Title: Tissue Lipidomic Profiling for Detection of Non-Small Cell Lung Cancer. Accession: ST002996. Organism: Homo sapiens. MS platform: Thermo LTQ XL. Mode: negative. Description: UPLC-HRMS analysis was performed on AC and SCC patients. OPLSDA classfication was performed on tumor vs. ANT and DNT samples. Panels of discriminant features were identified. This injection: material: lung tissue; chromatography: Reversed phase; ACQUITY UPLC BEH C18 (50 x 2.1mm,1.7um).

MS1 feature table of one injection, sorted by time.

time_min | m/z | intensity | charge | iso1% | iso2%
8.60 | 140.070 | 1.1e6 | - | - | -
8.66 | 766.540 | 1.7e7 | 1 | 49 | 14
8.84 | 788.546 | 3.1e7 | 1 | 47 | 13
8.84 | 762.566 | 3.4e6 | 1 | 45 | -
8.84 | 140.070 | 9.9e5 | - | - | -
8.89 | 191.019 | 1.1e7 | 1 | 7 | -
8.89 | 279.089 | 1.1e6 | - | - | -
8.95 | 775.550 | 3.4e6 | - | - | -
8.95 | 774.545 | 2.1e6 | - | - | -
8.97 | 856.608 | 2.8e6 | 1 | 53 | 15
9.01 | 776.554 | 1.5e6 | - | - | -
9.05 | 742.540 | 8.4e6 | 1 | 44 | 12
9.05 | 750.545 | 5.9e6 | 1 | 50 | -
9.14 | 112.984 | 4.1e6 | - | - | -
9.16 | 764.582 | 3.3e6 | 1 | 44 | 10
9.28 | 790.598 | 2.0e6 | 1 | 51 | 10
9.47 | 112.984 | 5.7e6 | - | - | -
9.63 | 112.984 | 5.7e6 | - | - | -
9.65 | 768.555 | 2.2e6 | 1 | 48 | 13
9.71 | 750.545 | 1.3e7 | 1 | 49 | 14
9.73 | 700.530 | 1.2e7 | 1 | 44 | 11
9.96 | 112.984 | 5.5e6 | - | - | -
9.98 | 404.105 | 1.0e6 | - | - | -
10.04 | 112.984 | 5.8e6 | - | - | -
10.18 | 806.593 | 5.0e6 | 1 | 48 | 16
10.19 | 610.542 | 3.4e6 | 1 | 40 | 9
10.19 | 726.545 | 3.2e6 | 1 | 46 | 13
10.19 | 627.532 | 1.3e6 | 1 | 40 | -
10.21 | 803.629 | 3.4e6 | 1 | 49 | 13
10.21 | 678.530 | 2.4e6 | 1 | 43 | -
10.23 | 112.984 | 7.0e6 | - | - | -
10.35 | 832.608 | 7.1e6 | 1 | 50 | 15
10.37 | 855.661 | 6.2e6 | 1 | 53 | 16
10.37 | 794.571 | 1.2e6 | 1 | 48 | 14
10.51 | 829.645 | 1.7e6 | 1 | 51 | -
10.82 | 112.984 | 8.0e6 | - | - | -
11.01 | 609.558 | 9.5e5 | 1 | 43 | 9
11.13 | 744.556 | 6.8e6 | 1 | 48 | 12
11.38 | 112.984 | 8.2e6 | - | - | -
11.38 | 816.577 | 1.1e6 | 1 | 50 | 15
11.42 | 843.661 | 1.2e6 | 1 | 55 | -
11.50 | 112.984 | 8.4e6 | - | - | -
11.63 | 112.984 | 8.7e6 | - | - | -
11.63 | 817.645 | 1.1e6 | 1 | 54 | 19
11.67 | 778.577 | 1.1e6 | 1 | 49 | -
11.81 | 112.984 | 8.9e6 | - | - | -
11.97 | 112.984 | 9.3e6 | - | - | -
12.28 | 371.137 | 3.4e6 | - | - | -
12.28 | 377.086 | 2.2e6 | 1 | 14 | 32
12.30 | 455.102 | 2.3e6 | 1 | 16 | -
12.36 | 404.105 | 3.2e6 | - | - | -
12.44 | 112.984 | 9.8e6 | - | - | -
12.49 | 112.984 | 9.9e6 | - | - | -
12.55 | 728.561 | 1.9e6 | 1 | 43 | -
12.61 | 112.984 | 1.0e7 | - | - | -
12.63 | 224.803 | 9.4e5 | - | - | -
13.02 | 112.984 | 8.9e6 | - | - | -
13.02 | 295.065 | 3.9e6 | - | - | -
13.23 | 706.561 | 3.5e6 | 1 | 43 | 11
13.27 | 638.574 | 4.4e6 | 1 | 44 | 11
13.29 | 758.592 | 9.0e6 | 1 | 47 | 13
13.33 | 690.605 | 2.4e7 | 1 | 49 | 13
13.33 | 831.661 | 1.7e7 | 1 | 52 | 15
13.33 | 707.595 | 4.6e6 | 1 | 43 | 13
13.33 | 680.576 | 3.2e6 | - | - | -
13.33 | 681.579 | 3.0e6 | 1 | 48 | 19
13.33 | 844.652 | 1.6e6 | 1 | 60 | 20
13.33 | 655.564 | 1.2e6 | 1 | 44 | 14
13.35 | 857.676 | 2.3e7 | 1 | 53 | 16
13.35 | 664.589 | 9.6e6 | 1 | 43 | 11
13.35 | 732.577 | 2.9e6 | 1 | 52 | 14
13.35 | 654.560 | 1.2e6 | - | - | -
13.35 | 870.668 | 1.2e6 | 1 | 56 | 18
13.41 | 788.545 | 1.8e6 | 1 | 49 | -
13.46 | 854.673 | 2.9e6 | 1 | 56 | 16
13.48 | 822.602 | 1.3e6 | 1 | 51 | -
13.50 | 828.658 | 4.7e6 | 1 | 51 | 16
13.50 | 860.692 | 1.6e6 | 1 | 24 | -
13.50 | 870.624 | 1.4e6 | 1 | 53 | 13
13.52 | 637.589 | 1.0e6 | 1 | 28 | -
13.54 | 844.608 | 6.7e6 | 1 | 51 | 15
13.54 | 191.019 | 1.8e6 | 1 | 7 | -
13.56 | 871.693 | 2.9e6 | 1 | 53 | 16
13.62 | 845.677 | 2.4e7 | 1 | 54 | 16
13.62 | 652.589 | 3.4e6 | 1 | 48 | 10
13.62 | 720.577 | 1.2e6 | 1 | 39 | 8
13.64 | 746.592 | 1.8e6 | 1 | 49 | 15
13.64 | 704.621 | 1.1e6 | 1 | 52 | 13
13.68 | 678.605 | 7.0e6 | 1 | 48 | 13
13.70 | 173.008 | 1.3e6 | 1 | 7 | -
13.70 | 695.595 | 1.1e6 | 1 | 43 | 12
13.75 | 1180.795 | 1.6e6 | 1 | 70 | 33
13.77 | 842.674 | 2.7e6 | 1 | 50 | 15
13.77 | 377.086 | 1.6e6 | 1 | 13 | 32
13.77 | 404.105 | 1.2e6 | 1 | 18 | -
13.79 | 112.984 | 5.5e6 | - | - | -
13.83 | 885.707 | 1.6e6 | 1 | 60 | 18
13.85 | 709.611 | 3.9e6 | 1 | 46 | -
13.85 | 646.614 | 9.6e5 | 1 | 42 | 15
13.87 | 692.621 | 6.3e7 | 1 | 48 | 13
13.87 | 859.692 | 5.9e7 | 1 | 53 | 16
13.87 | 760.608 | 1.6e7 | 1 | 51 | 13
13.87 | 682.592 | 4.4e6 | - | - | -
13.87 | 1018.742 | 1.6e6 | 1 | 58 | 18
13.87 | 799.668 | 9.7e5 | 1 | 61 | -
13.89 | 734.592 | 6.8e6 | 1 | 48 | 11
13.89 | 683.595 | 3.4e6 | 1 | 50 | 22
13.89 | 927.679 | 1.7e6 | 1 | 58 | 17
13.91 | 666.605 | 2.7e7 | 1 | 47 | 11
13.91 | 872.684 | 3.8e6 | 1 | 53 | 18
13.91 | 718.637 | 1.9e6 | 1 | 49 | 15
13.91 | 656.576 | 1.8e6 | 1 | 44 | 32
13.97 | 112.984 | 5.4e6 | - | - | -
14.03 | 856.689 | 5.0e6 | 1 | 52 | 15
14.04 | 872.640 | 2.7e6 | 1 | 51 | 13
14.12 | 873.709 | 2.4e6 | 1 | 50 | 17
14.12 | 706.636 | 2.1e6 | 1 | 46 | 12
14.14 | 748.608 | 3.4e6 | 1 | 47 | 13
14.16 | 680.621 | 1.3e7 | 1 | 49 | 12
14.16 | 697.611 | 2.0e6 | 1 | 44 | 11
14.16 | 670.592 | 1.8e6 | 1 | 51 | 31
14.20 | 112.984 | 5.9e6 | - | - | -
14.30 | 112.984 | 6.5e6 | - | - | -
14.34 | 720.652 | 1.2e6 | 1 | 51 | 13
14.40 | 694.637 | 3.5e7 | 1 | 49 | 13
14.40 | 762.624 | 8.2e6 | 1 | 53 | 14
14.40 | 684.608 | 5.5e6 | 1 | 50 | 33
14.40 | 711.626 | 4.9e6 | 1 | 48 | 12
14.40 | 126.904 | 3.3e6 | - | - | -
14.40 | 776.543 | 2.7e6 | 1 | 43 | 11
14.45 | 960.744 | 1.7e6 | 1 | 63 | 23
14.49 | 112.984 | 7.2e6 | - | - | -
14.57 | 112.984 | 7.4e6 | - | - | -
14.61 | 708.652 | 1.7e6 | 1 | 50 | 13
14.73 | 112.984 | 8.5e6 | - | - | -
14.82 | 112.984 | 8.9e6 | - | - | -
14.94 | 404.105 | 4.5e6 | 1 | 14 | 4
15.09 | 191.019 | 9.3e5 | 1 | 6 | -
15.37 | 112.984 | 6.4e6 | - | - | -
15.44 | 112.984 | 6.9e6 | - | - | -
16.04 | 112.984 | 1.1e7 | - | - | -
16.31 | 112.984 | 1.3e7 | - | - | -
16.57 | 112.984 | 1.3e7 | - | - | -
16.97 | 112.984 | 1.5e7 | - | - | -
17.24 | 112.984 | 1.4e7 | - | - | -
17.34 | 112.984 | 1.4e7 | - | - | -
17.57 | 112.984 | 1.5e7 | - | - | -
17.67 | 163.060 | 1.2e6 | - | - | -
17.88 | 112.984 | 1.4e7 | - | - | -
